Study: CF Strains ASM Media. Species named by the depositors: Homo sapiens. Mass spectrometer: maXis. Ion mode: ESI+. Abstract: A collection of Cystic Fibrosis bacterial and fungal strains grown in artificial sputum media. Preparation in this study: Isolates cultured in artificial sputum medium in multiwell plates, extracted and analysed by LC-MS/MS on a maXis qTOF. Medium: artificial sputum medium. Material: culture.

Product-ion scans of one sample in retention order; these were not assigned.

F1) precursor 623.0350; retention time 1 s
(81.9861,64)
(122.0043,86)
(219.2164,64)
(254.9393,68)
(269.9315,67)
(274.9353,78)
(331.9566,155)
(353.9636,65)
(373.9731,126)
(376.8938,70)
(393.9689,268)
(399.4899,68)
(413.9777,114)
(415.9772,195)
(416.9561,150)
(455.9925,247)
(457.9889,79)
(475.9989,263)
(477.0030,88)
(477.9906,440)
(478.9810,114)
(496.0038,97)
(540.0061,1000)
(540.0885,68)
(541.0056,220)
(558.0238,418)
(559.0240,89)
(623.0337,780)

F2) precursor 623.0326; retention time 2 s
(188.9536,85)
(246.9297,84)
(248.9785,170)
(274.9383,84)
(289.9415,125)
(309.9492,101)
(311.9525,109)
(331.9568,134)
(351.9651,177)
(353.9517,87)
(354.9429,93)
(371.9664,102)
(373.9645,156)
(393.9760,322)
(394.9693,102)
(413.9794,142)
(415.9742,284)
(455.9860,207)
(456.9899,83)
(475.9952,297)
(477.9908,513)
(478.9832,153)
(509.7921,81)
(540.0068,917)
(541.0089,238)
(558.0151,260)
(559.0176,115)
(623.0330,1000)

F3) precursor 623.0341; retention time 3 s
(104.0018,64)
(125.9907,89)
(206.9758,57)
(254.9266,84)
(287.9456,94)
(289.9511,61)
(290.9310,65)
(292.9579,62)
(309.9542,77)
(331.9574,167)
(333.9458,68)
(334.9377,64)
(351.9649,68)
(353.9573,66)
(391.9697,68)
(393.9719,250)
(406.8095,59)
(413.9780,72)
(415.9749,145)
(455.9890,160)
(475.9920,167)
(477.9922,349)
(508.5448,65)
(540.0075,1000)
(541.0062,117)
(558.0186,344)
(559.0212,83)
(623.0305,659)

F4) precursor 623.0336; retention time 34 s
(112.0499,84)
(125.9937,214)
(184.9851,84)
(185.9488,84)
(254.9401,84)
(270.9226,108)
(305.7131,96)
(311.9497,87)
(331.9567,106)
(332.0734,85)
(351.9610,106)
(353.9577,111)
(373.9612,117)
(393.9709,234)
(395.9667,119)
(413.9776,127)
(415.9733,235)
(455.9929,103)
(456.0513,87)
(457.9759,114)
(475.9980,103)
(477.9908,462)
(478.9868,96)
(540.0049,1000)
(541.0135,198)
(558.0186,497)
(558.0965,90)
(623.0336,820)

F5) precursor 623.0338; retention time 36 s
(125.9914,192)
(186.0114,101)
(194.1506,97)
(248.0024,92)
(269.9402,163)
(291.9421,180)
(292.9259,104)
(331.9532,172)
(351.9550,259)
(391.9648,116)
(393.9761,192)
(395.9610,112)
(411.9850,100)
(413.9737,197)
(415.9741,186)
(455.9882,171)
(457.9799,129)
(475.9951,187)
(477.9886,420)
(494.0012,95)
(520.2717,100)
(540.0070,883)
(541.0045,178)
(558.0187,328)
(559.0234,172)
(602.0151,93)
(603.4401,100)
(623.0341,1000)

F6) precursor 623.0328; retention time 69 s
(123.9980,73)
(147.0336,85)
(188.0391,88)
(212.9165,76)
(233.0692,73)
(244.9343,73)
(246.9971,70)
(329.9602,70)
(331.9537,113)
(351.9700,146)
(352.9711,143)
(393.9731,180)
(396.9713,75)
(413.9776,104)
(415.9756,110)
(441.8156,75)
(455.9855,176)
(457.9785,114)
(475.9965,238)
(476.9966,78)
(477.9930,528)
(478.9785,92)
(505.8271,72)
(540.0071,1000)
(541.0156,121)
(544.0784,89)
(558.0189,241)
(623.0320,670)

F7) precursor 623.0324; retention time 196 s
(167.0906,79)
(178.7978,88)
(231.0987,89)
(246.9234,78)
(291.0252,82)
(310.9279,79)
(313.1577,89)
(331.9551,111)
(343.1973,89)
(351.9572,146)
(352.9508,122)
(370.0786,79)
(383.0274,82)
(393.9689,170)
(413.2539,79)
(413.9738,121)
(415.9766,188)
(424.1097,84)
(455.9862,163)
(475.9932,100)
(477.9922,399)
(480.0125,84)
(523.8049,82)
(540.0093,604)
(540.0801,84)
(558.0228,295)
(594.2701,93)
(623.0299,1000)

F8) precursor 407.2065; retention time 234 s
(95.0890,117)
(132.0437,115)
(142.0035,127)
(149.0775,107)
(158.1405,123)
(159.0947,99)
(163.0298,105)
(163.1466,127)
(166.0668,99)
(177.0688,107)
(192.1750,103)
(206.1946,135)
(210.0820,347)
(220.9973,133)
(221.1008,97)
(225.0660,1000)
(225.1137,129)
(227.7564,109)
(230.0511,119)
(235.0954,135)
(238.1011,133)
(243.1023,115)
(253.0835,109)
(258.2165,117)
(259.0221,107)
(263.0721,99)
(275.0707,111)
(290.1006,131)

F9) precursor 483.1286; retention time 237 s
(121.1471,58)
(123.0405,54)
(125.0730,54)
(144.0647,61)
(149.0168,56)
(198.0781,68)
(198.1453,63)
(208.9324,59)
(225.0645,70)
(242.9535,70)
(247.0325,53)
(253.0601,1000)
(254.0598,216)
(255.0747,60)
(265.0521,57)
(271.0599,65)
(281.0903,131)
(286.3505,58)
(305.0703,65)
(327.0231,62)
(352.1741,54)
(352.8982,53)
(360.9272,56)
(368.1343,66)
(413.0393,56)
(429.0318,61)
(438.0588,52)
(439.1485,60)

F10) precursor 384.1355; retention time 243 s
(101.0532,70)
(102.8899,78)
(131.0042,75)
(149.0146,75)
(156.1392,594)
(157.1424,116)
(178.1233,173)
(180.0706,71)
(183.0598,69)
(183.0881,117)
(183.1506,988)
(184.1546,195)
(185.1544,74)
(196.0696,77)
(201.8055,80)
(205.1320,678)
(208.0687,80)
(209.0706,69)
(211.0889,431)
(212.0898,64)
(215.0044,70)
(223.0892,1000)
(223.1630,64)
(225.1839,76)
(270.0564,96)
(295.1464,69)
(324.1129,75)
(366.1211,116)

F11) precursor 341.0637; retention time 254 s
(94.0691,128)
(100.0234,123)
(107.0710,115)
(128.0529,121)
(146.0276,415)
(166.0539,109)
(168.0502,111)
(172.0443,164)
(173.0500,111)
(175.0746,111)
(194.0256,115)
(197.0694,119)
(206.0294,233)
(210.0622,128)
(237.0654,138)
(257.0904,164)
(263.0655,125)
(264.0950,111)
(269.9124,121)
(285.0918,1000)
(285.1542,138)
(286.0905,115)
(287.7987,125)
(288.0786,134)
(298.0973,233)
(300.1159,674)
(327.1129,125)
(330.0918,255)

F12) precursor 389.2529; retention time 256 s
(82.0743,145)
(82.9808,156)
(102.0869,126)
(139.0838,119)
(149.0231,301)
(182.8931,139)
(184.1345,128)
(197.0724,107)
(202.1162,134)
(208.1318,107)
(208.9815,113)
(225.0675,109)
(235.1169,136)
(238.0786,141)
(240.0345,119)
(243.0870,136)
(245.1461,156)
(253.0837,119)
(257.0425,122)
(259.0095,132)
(263.1206,113)
(280.9307,113)
(308.1406,109)
(323.1312,147)
(346.1649,134)
(370.1169,124)
(373.2978,130)
(389.2512,1000)

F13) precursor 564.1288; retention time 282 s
(119.0123,83)
(123.0140,95)
(128.0562,99)
(131.1178,110)
(165.0512,79)
(185.0146,105)
(235.0008,111)
(251.0487,83)
(275.1200,82)
(286.0343,101)
(286.2158,94)
(288.1123,76)
(306.0605,92)
(315.1055,91)
(322.0594,1000)
(323.0612,301)
(323.1593,102)
(324.0676,123)
(331.0905,86)
(358.0551,83)
(402.1276,86)
(429.0934,83)
(437.1668,78)
(454.5196,98)
(525.2261,172)
(526.2304,115)
(527.2353,96)
(555.2397,82)

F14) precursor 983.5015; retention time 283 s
(111.0399,62)
(147.0675,46)
(162.0135,50)
(171.0709,59)
(227.0997,47)
(257.0963,44)
(265.0584,44)
(266.1372,49)
(275.1134,98)
(293.1281,177)
(294.1363,56)
(295.1288,49)
(295.1937,63)
(309.1599,55)
(310.1542,51)
(315.1067,71)
(335.2049,108)
(464.1435,46)
(481.8769,63)
(503.1524,58)
(503.2466,1000)
(503.3595,59)
(503.7869,55)
(504.2484,250)
(505.2592,86)
(506.2427,61)
(648.8602,46)
(762.9789,56)

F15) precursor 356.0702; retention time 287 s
(179.0612,291)
(180.0703,107)
(206.7944,85)
(207.0575,1000)
(208.0572,155)
(209.0634,96)
(211.0860,118)
(219.0286,119)
(223.0231,100)
(225.0703,212)
(226.0703,83)
(235.1715,93)
(237.0336,164)
(237.0745,88)
(239.0681,90)
(253.0459,405)
(253.0770,135)
(254.0488,94)
(255.0449,246)
(256.0510,203)
(262.0474,97)
(263.0198,92)
(273.0572,335)
(274.0552,100)
(281.0284,129)
(299.0350,166)
(300.0531,85)
(310.1371,94)

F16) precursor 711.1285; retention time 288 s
(179.0574,154)
(207.0578,1000)
(208.0588,231)
(225.0667,974)
(226.0725,187)
(238.1132,145)
(255.0438,217)
(263.0060,271)
(273.0554,229)
(274.0579,156)
(281.0245,351)
(299.0370,250)
(300.0369,143)
(317.0434,399)
(340.0518,143)
(376.7734,147)
(384.0424,150)
(385.0395,164)
(393.0510,164)
(408.2577,140)
(425.7317,150)
(435.1138,161)
(461.0755,210)
(505.0818,357)
(524.6325,143)
(549.8242,138)
(630.2603,143)
(698.1967,138)

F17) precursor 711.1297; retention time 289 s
(121.0837,80)
(169.1783,76)
(207.0560,326)
(207.0823,102)
(219.0240,137)
(225.0660,1000)
(225.1151,98)
(226.0710,158)
(237.0347,132)
(255.0453,151)
(256.0399,79)
(263.0140,130)
(268.9206,85)
(269.0319,97)
(273.0565,334)
(281.0269,160)
(287.0271,122)
(299.0312,117)
(317.0435,502)
(340.0588,136)
(375.0395,77)
(384.0552,164)
(385.7513,76)
(417.1108,103)
(487.0783,123)
(488.0783,81)
(505.0856,76)
(506.0732,79)

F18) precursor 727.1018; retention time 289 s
(116.0728,81)
(156.9330,74)
(207.0547,61)
(225.0625,274)
(266.9878,65)
(271.0175,104)
(298.9738,138)
(300.9976,74)
(303.0185,93)
(345.2588,64)
(413.0653,99)
(415.0645,284)
(415.1060,100)
(416.0675,133)
(417.0633,91)
(431.0895,68)
(432.0847,123)
(433.0757,1000)
(434.0779,319)
(435.0793,113)
(446.0479,79)
(449.0546,103)
(459.0564,222)
(478.0841,83)
(503.0437,439)
(504.0422,207)
(505.0473,105)
(583.1670,65)

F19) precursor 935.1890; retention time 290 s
(207.0605,96)
(225.0644,203)
(263.0140,100)
(273.0599,98)
(281.0289,238)
(299.0387,141)
(317.0425,390)
(317.1204,110)
(339.0667,109)
(400.0896,109)
(419.9278,103)
(425.0761,107)
(443.0738,96)
(461.0924,139)
(479.1098,157)
(487.0729,592)
(487.1299,98)
(488.0754,157)
(488.0825,231)
(491.0536,100)
(500.9303,98)
(505.0822,1000)
(506.0867,302)
(525.0200,93)
(571.0045,94)
(584.2188,112)
(637.0510,101)
(712.0957,130)

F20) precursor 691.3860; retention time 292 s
(129.1043,22)
(142.9501,29)
(172.1098,21)
(173.0944,22)
(183.0461,21)
(191.0239,38)
(202.1074,25)
(207.0579,21)
(209.0363,45)
(210.7674,21)
(211.1328,153)
(212.1339,41)
(225.0783,21)
(237.0898,20)
(251.2966,24)
(255.0446,22)
(341.0427,40)
(357.1897,1000)
(358.1920,227)
(359.1939,28)
(361.1045,21)
(367.0289,21)
(410.1542,26)
(427.1543,38)
(451.1566,32)
(465.2022,25)
(469.1716,32)
(661.1840,21)

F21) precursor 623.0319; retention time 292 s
(133.0872,188)
(169.1083,200)
(175.0299,318)
(215.9874,200)
(238.0610,294)
(289.9406,258)
(298.1931,182)
(299.1275,179)
(299.1963,209)
(331.9612,230)
(332.9377,203)
(351.9688,203)
(357.1926,206)
(393.9720,233)
(401.1566,433)
(413.9950,264)
(415.9741,442)
(455.9912,258)
(457.9783,209)
(475.9986,397)
(477.9977,243)
(478.0619,182)
(478.9927,194)
(535.0419,191)
(540.0074,1000)
(558.0115,321)
(559.0336,267)
(623.0327,852)

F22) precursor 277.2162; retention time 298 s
(100.0245,78)
(123.0272,89)
(131.0086,80)
(144.0488,113)
(147.0336,70)
(154.0624,94)
(179.0608,80)
(181.0728,118)
(182.0577,79)
(182.0792,66)
(183.0684,82)
(190.0862,76)
(191.0961,106)
(192.0288,86)
(202.0311,63)
(204.0252,99)
(208.0751,110)
(209.0727,131)
(210.0775,83)
(212.0529,76)
(216.0476,87)
(223.1033,68)
(242.0247,63)
(243.0336,125)
(244.0406,1000)
(245.0471,251)
(260.0970,68)
(269.0997,68)

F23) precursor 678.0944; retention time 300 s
(49.9991,95)
(155.0907,85)
(192.9005,77)
(212.1052,89)
(217.8203,86)
(251.0840,86)
(278.2715,97)
(279.1077,74)
(289.1224,74)
(293.0573,526)
(293.1041,110)
(295.0711,85)
(304.9247,79)
(311.0685,1000)
(311.1285,97)
(312.0686,396)
(313.0795,134)
(343.2929,86)
(353.2345,79)
(379.2899,91)
(386.0443,137)
(412.0284,128)
(414.0242,230)
(435.0562,88)
(484.0441,77)
(525.1340,77)
(589.1926,95)
(625.0368,82)

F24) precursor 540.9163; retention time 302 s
(93.0377,175)
(106.0655,168)
(153.0021,426)
(153.0575,166)
(182.0713,188)
(200.9541,191)
(203.9572,157)
(210.0706,379)
(211.0728,177)
(226.0581,188)
(319.0210,332)
(336.1338,175)
(352.9490,991)
(353.9520,182)
(354.9472,1000)
(355.9501,256)
(362.9960,226)
(379.0338,978)
(380.0398,280)
(381.0326,785)
(382.0373,332)
(422.1017,164)
(442.9203,166)
(444.9254,211)
(446.9286,179)
(538.9112,356)
(539.2070,161)
(540.9168,552)

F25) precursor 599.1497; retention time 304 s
(159.0591,39)
(168.0913,40)
(239.0465,37)
(267.0362,34)
(268.0506,34)
(286.1047,34)
(293.0731,39)
(296.2088,44)
(299.1041,213)
(300.0802,112)
(300.1131,117)
(307.7737,34)
(312.8125,51)
(314.0937,712)
(315.0999,1000)
(315.1834,57)
(316.1055,486)
(317.1119,125)
(338.1811,40)
(509.5531,35)
(544.6623,40)
(553.1523,34)
(581.1371,201)
(581.2477,37)
(582.1349,139)
(583.1430,52)
(597.1298,40)
(599.1574,43)

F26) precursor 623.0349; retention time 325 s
(139.0204,136)
(163.1111,147)
(168.0039,134)
(224.9809,122)
(229.0993,155)
(245.9465,147)
(260.9934,134)
(289.9612,145)
(291.9417,149)
(307.1293,141)
(331.9471,177)
(333.9531,124)
(351.9678,204)
(353.9584,132)
(393.9731,228)
(410.8044,153)
(413.9792,193)
(423.0662,134)
(444.0539,185)
(455.9849,208)
(475.9857,159)
(477.9940,389)
(540.0098,678)
(540.1075,124)
(541.0063,169)
(558.0195,369)
(560.0187,124)
(623.0280,1000)

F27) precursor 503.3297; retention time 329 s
(57.0519,40)
(87.9737,38)
(88.8841,33)
(117.0731,36)
(125.0042,32)
(133.0599,35)
(155.0908,33)
(163.1112,36)
(172.0750,40)
(187.0538,39)
(242.1503,32)
(244.0270,36)
(244.1723,1000)
(245.1748,240)
(245.2162,35)
(246.1806,44)
(248.8043,33)
(249.0458,36)
(260.1660,751)
(261.1693,85)
(261.2014,38)
(262.1703,36)
(285.9272,36)
(319.1522,42)
(356.8755,33)
(358.9062,33)
(403.2292,37)
(486.4046,42)

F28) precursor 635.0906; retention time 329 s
(114.8831,60)
(159.0745,66)
(182.0768,71)
(187.0239,59)
(200.0472,65)
(237.1116,60)
(287.0796,64)
(298.9768,60)
(324.0395,83)
(343.1532,83)
(344.8676,73)
(355.0680,81)
(356.0724,109)
(367.1591,66)
(375.1283,61)
(383.0677,1000)
(383.1506,60)
(384.0748,291)
(385.0804,61)
(391.0915,57)
(395.1628,73)
(402.0983,69)
(404.1219,59)
(477.0375,62)
(518.0302,270)
(520.0360,205)
(525.9728,76)
(595.3611,62)

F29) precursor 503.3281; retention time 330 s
(59.9219,44)
(63.0879,34)
(71.9292,32)
(123.0493,35)
(128.0719,32)
(133.0666,34)
(161.0838,38)
(162.0566,34)
(177.0925,41)
(188.0799,38)
(190.9670,43)
(210.2505,33)
(229.2497,34)
(239.1942,32)
(242.1539,45)
(244.1712,1000)
(245.1745,233)
(245.2081,32)
(246.0591,31)
(260.1659,918)
(260.2037,76)
(261.1672,255)
(262.1711,54)
(263.1798,35)
(327.2244,40)
(369.0808,36)
(440.1331,31)
(501.2993,33)

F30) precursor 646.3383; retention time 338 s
(66.9798,125)
(80.9507,116)
(83.0513,104)
(102.0868,106)
(106.0778,110)
(125.0952,137)
(159.0718,167)
(216.1266,110)
(233.0243,96)
(234.2001,94)
(241.0486,137)
(250.0849,126)
(260.1644,1000)
(260.2123,106)
(261.1677,464)
(296.9725,120)
(351.2607,90)
(355.1160,102)
(409.1564,197)
(410.1799,88)
(453.2112,108)
(495.0347,96)
(521.1853,94)
(529.1636,116)
(544.1571,104)
(571.1182,108)
(586.1467,112)
(644.2153,88)

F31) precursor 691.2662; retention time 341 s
(118.9149,107)
(184.0711,105)
(217.9523,74)
(279.1641,113)
(280.1381,92)
(296.1305,86)
(301.1286,81)
(302.8489,96)
(333.0903,72)
(336.0172,75)
(337.2354,94)
(349.1925,75)
(382.1406,77)
(407.7802,86)
(409.0826,81)
(409.1625,1000)
(409.2228,94)
(410.1198,149)
(410.1637,444)
(411.1550,74)
(413.2649,74)
(525.1384,77)
(537.2010,94)
(555.0200,88)
(568.3713,91)
(597.2829,78)
(598.9163,89)
(673.2128,77)

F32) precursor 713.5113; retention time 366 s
(282.2820,153)
(283.2840,66)
(297.2943,47)
(299.3080,1000)
(300.3103,180)
(301.3162,31)
(437.1948,30)

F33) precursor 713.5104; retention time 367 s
(282.2806,182)
(283.2831,24)
(297.2917,70)
(299.3081,1000)
(300.3105,191)
(301.3127,25)
(437.1952,29)
(438.2055,21)

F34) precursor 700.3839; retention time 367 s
(111.0464,43)
(119.0927,44)
(120.0796,38)
(184.0766,107)
(216.1426,40)
(223.1481,45)
(285.1947,37)
(286.1819,1000)
(286.2975,38)
(287.1851,172)
(287.2630,45)
(288.1903,57)
(324.7089,42)
(327.8003,47)
(337.8454,40)
(363.9815,42)
(371.1960,38)
(436.9781,40)
(437.1955,238)
(438.2015,43)
(453.1777,40)
(510.2990,44)
(512.1148,40)
(522.1183,38)
(531.0588,41)
(569.1964,41)
(570.1011,61)
(632.2288,41)

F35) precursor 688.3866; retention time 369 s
(86.0988,107)
(136.0761,89)
(203.1037,91)
(225.0736,119)
(240.2379,113)
(271.1917,87)
(272.2528,125)
(274.1817,1000)
(274.2332,113)
(274.2672,93)
(275.1889,383)
(276.1454,119)
(282.2798,97)
(283.2846,99)
(294.9074,87)
(298.1765,87)
(329.1587,151)
(368.9247,93)
(374.1703,91)
(388.2113,119)
(411.8893,107)
(437.1956,117)
(438.2033,93)
(464.2599,115)
(488.1554,117)
(549.4756,101)
(551.0050,89)
(580.7745,119)

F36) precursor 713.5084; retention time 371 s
(115.0769,73)
(154.8159,53)
(161.1368,58)
(164.1586,72)
(175.1358,80)
(176.1362,70)
(186.1141,65)
(216.0751,73)
(264.9841,69)
(272.1934,64)
(277.1880,76)
(282.2771,334)
(283.2842,104)
(297.2915,106)
(299.3065,1000)
(299.9568,86)
(300.3079,181)
(301.3261,54)
(409.1620,56)
(437.1967,211)
(437.4474,59)
(438.2097,148)
(439.1967,96)
(451.1695,58)
(466.1415,55)
(514.7674,62)
(593.2474,61)
(711.3316,57)

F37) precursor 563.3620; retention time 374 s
(121.0619,99)
(126.0577,106)
(177.0108,95)
(194.9962,93)
(231.1470,121)
(260.9968,90)
(272.2462,144)
(273.2021,137)
(274.2036,86)
(288.2174,92)
(289.1945,195)
(291.1607,93)
(292.1677,398)
(293.1762,174)
(293.7513,132)
(294.1822,1000)
(295.1839,329)
(310.1818,121)
(322.1743,99)
(325.1210,104)
(333.1849,107)
(342.1266,92)
(365.0633,111)
(397.1490,90)
(401.2477,104)
(431.1760,90)
(473.0212,90)
(561.3229,90)

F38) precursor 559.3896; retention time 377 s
(110.0286,27)
(138.1291,20)
(149.0146,22)
(153.0749,25)
(167.0367,23)
(171.9593,22)
(215.0365,20)
(236.9617,22)
(270.1880,289)
(271.1193,20)
(271.1922,90)
(272.2022,906)
(273.2058,179)
(275.1502,28)
(284.2055,29)
(288.1984,1000)
(288.8726,23)
(289.1260,20)
(289.1998,213)
(290.2105,50)
(292.1591,26)
(407.1106,21)
(512.4122,21)

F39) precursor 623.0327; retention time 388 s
(126.9610,142)
(137.9655,147)
(158.9642,151)
(246.9547,211)
(268.1814,140)
(271.7021,145)
(289.9387,202)
(301.1807,346)
(325.3266,193)
(328.3298,167)
(331.9546,213)
(333.9183,149)
(339.2904,158)
(351.9642,254)
(363.2941,160)
(383.0260,178)
(385.0337,149)
(393.9765,259)
(415.9780,153)
(416.9680,180)
(455.9888,314)
(475.9930,178)
(477.9889,504)
(479.9771,153)
(540.0072,1000)
(541.0072,221)
(558.0273,254)
(623.0311,991)

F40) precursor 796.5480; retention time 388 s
(164.9341,178)
(183.1110,165)
(242.9910,175)
(297.1853,162)
(323.1518,168)
(357.0333,162)
(431.1472,148)
(436.0564,168)
(479.2109,178)
(483.2445,188)
(499.2904,185)
(501.8744,244)
(524.2784,148)
(565.9905,195)
(602.2003,152)
(608.2545,185)
(659.6149,162)
(675.3091,168)
(676.3168,175)
(737.0139,158)
(740.0769,152)
(742.4799,185)
(745.0441,158)
(783.4927,221)
(793.0754,175)
(793.1345,148)
(794.3668,165)
(796.5441,1000)

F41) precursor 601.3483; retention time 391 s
(97.0999,37)
(104.1113,40)
(131.0018,33)
(133.0683,33)
(213.1312,33)
(232.0393,37)
(233.0881,35)
(282.2795,44)
(282.3249,43)
(286.2322,38)
(288.1969,36)
(292.1655,34)
(298.2105,47)
(299.1862,37)
(304.1406,38)
(307.1328,39)
(314.1749,43)
(322.2737,95)
(323.1611,1000)
(324.1650,275)
(325.1680,45)
(339.2899,103)
(341.1755,34)
(342.3028,34)
(374.1660,39)
(375.1318,37)
(493.2674,33)
(559.3227,33)

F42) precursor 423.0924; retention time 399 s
(98.9854,118)
(157.0822,109)
(161.9451,158)
(162.1273,132)
(167.9727,134)
(168.0706,170)
(169.0746,261)
(179.0899,165)
(183.0553,143)
(184.0687,123)
(197.0724,940)
(198.0723,152)
(199.0333,612)
(200.0406,301)
(201.0376,125)
(211.0927,208)
(213.0728,109)
(227.0279,1000)
(228.0330,440)
(248.2490,152)
(289.0110,116)
(347.0556,125)
(363.1393,125)
(364.1325,118)
(379.1498,114)
(380.0600,112)
(394.1115,147)
(403.2841,145)

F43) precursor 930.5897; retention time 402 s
(157.0851,135)
(296.1308,126)
(310.1749,103)
(313.2747,673)
(339.2962,126)
(340.1085,162)
(361.1014,100)
(368.9744,126)
(393.2425,122)
(421.3673,124)
(425.0724,145)
(433.2052,115)
(433.2531,113)
(436.2807,318)
(437.2874,201)
(438.2966,143)
(454.2944,1000)
(454.3403,224)
(455.2973,199)
(467.1599,167)
(476.2740,154)
(477.2721,154)
(510.2455,109)
(543.4162,143)
(597.2106,130)
(644.0144,126)
(740.1850,160)
(846.4195,111)

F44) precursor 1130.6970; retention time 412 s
(216.0621,29)
(243.1647,41)
(265.2565,22)
(266.2514,25)
(272.3022,22)
(308.2939,24)
(339.2916,252)
(340.1516,27)
(340.2988,71)
(342.2960,24)
(365.6639,26)
(419.2615,36)
(462.3007,188)
(463.3032,63)
(464.3013,22)
(472.9654,27)
(475.3288,23)
(479.7944,25)
(479.9967,25)
(480.3100,1000)
(481.2411,22)
(481.3159,385)
(482.3123,59)
(483.4808,27)
(535.5077,22)
(667.0234,23)
(673.3562,23)
(1115.2834,22)

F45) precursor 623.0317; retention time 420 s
(206.9688,120)
(242.9255,116)
(268.9229,118)
(283.0667,120)
(289.7375,176)
(291.9411,199)
(300.1323,140)
(325.3285,140)
(327.3375,197)
(331.9627,171)
(347.2596,116)
(350.0148,120)
(353.3490,131)
(371.9686,131)
(393.9739,391)
(395.9751,135)
(413.9765,165)
(415.9756,251)
(416.0138,123)
(455.9907,273)
(457.9993,277)
(477.9897,271)
(497.2129,129)
(540.0084,638)
(540.2919,131)
(558.0186,171)
(559.0143,167)
(623.0328,1000)

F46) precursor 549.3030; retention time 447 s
(104.9953,176)
(121.0648,121)
(145.0997,79)
(149.0213,79)
(155.0312,116)
(184.0742,114)
(199.1147,80)
(212.0877,74)
(233.1104,136)
(234.1199,164)
(237.1450,73)
(248.2118,90)
(254.0616,79)
(256.1253,87)
(287.0540,79)
(306.0955,74)
(309.1391,96)
(319.2221,173)
(320.2309,87)
(322.0884,97)
(334.2122,83)
(351.1454,96)
(367.3263,80)
(377.1597,82)
(379.1736,1000)
(379.2199,83)
(380.1749,212)
(381.1784,128)

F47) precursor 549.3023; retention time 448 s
(93.0722,64)
(104.9927,159)
(115.9628,72)
(133.0885,76)
(135.0046,69)
(138.1243,76)
(174.1634,67)
(203.0697,70)
(233.1126,141)
(233.1612,84)
(239.2345,66)
(278.2053,67)
(286.1961,62)
(288.1566,75)
(295.1361,70)
(300.2120,66)
(306.2801,76)
(330.2271,73)
(337.1808,65)
(351.1463,61)
(356.0648,64)
(375.1706,64)
(379.1726,1000)
(380.1735,414)
(381.1670,72)
(384.1409,65)
(532.1270,64)
(549.2964,73)

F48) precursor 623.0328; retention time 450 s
(115.0912,178)
(131.0703,150)
(153.1266,162)
(168.0067,155)
(221.1040,138)
(247.9367,178)
(264.2685,293)
(269.9448,150)
(274.9459,160)
(289.9443,289)
(315.1768,199)
(319.2266,202)
(331.9525,199)
(371.0125,174)
(373.9474,145)
(393.9720,174)
(413.9860,192)
(475.9955,436)
(477.9891,422)
(478.0847,164)
(478.9844,152)
(489.2411,162)
(540.0112,1000)
(541.0464,174)
(558.0198,361)
(619.4426,167)
(621.4154,237)
(623.0334,964)

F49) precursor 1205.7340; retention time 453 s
(111.0441,91)
(171.1436,83)
(190.1875,99)
(217.1779,64)
(239.0956,63)
(293.1221,82)
(307.3274,63)
(341.3027,63)
(351.2752,76)
(369.2943,78)
(370.2958,142)
(387.3153,178)
(388.3175,84)
(410.3446,86)
(525.6343,78)
(526.3729,72)
(527.3177,428)
(528.3173,151)
(529.3110,80)
(613.4952,75)
(691.9702,78)
(701.4085,1000)
(701.5303,65)
(702.4110,432)
(703.4178,180)
(703.6115,74)
(704.4344,67)
(728.5155,67)

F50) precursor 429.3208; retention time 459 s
(109.0549,89)
(133.0921,134)
(137.0657,74)
(144.0816,69)
(146.9085,79)
(148.1157,70)
(172.9901,116)
(191.1102,72)
(199.1009,79)
(209.1195,69)
(241.1477,69)
(245.1151,75)
(252.0444,77)
(256.1479,118)
(258.1114,97)
(285.1748,116)
(298.2692,98)
(309.2779,84)
(325.3362,72)
(351.2910,72)
(358.2250,92)
(368.3523,69)
(383.1909,77)
(387.2954,87)
(410.3094,67)
(412.2969,87)
(413.2859,75)
(429.3208,1000)

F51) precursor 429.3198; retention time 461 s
(86.0914,57)
(91.0524,40)
(122.1118,63)
(129.0661,45)
(130.0639,45)
(135.1191,79)
(144.0803,57)
(155.0858,41)
(155.1576,54)
(161.1042,65)
(179.1462,41)
(182.0951,55)
(221.2340,55)
(235.1353,69)
(237.0718,49)
(251.0418,67)
(298.2794,39)
(312.0927,39)
(313.1331,48)
(318.2366,50)
(348.7731,55)
(364.2964,43)
(368.3293,41)
(370.2775,46)
(391.6616,58)
(410.3069,59)
(416.2943,43)
(429.3189,1000)
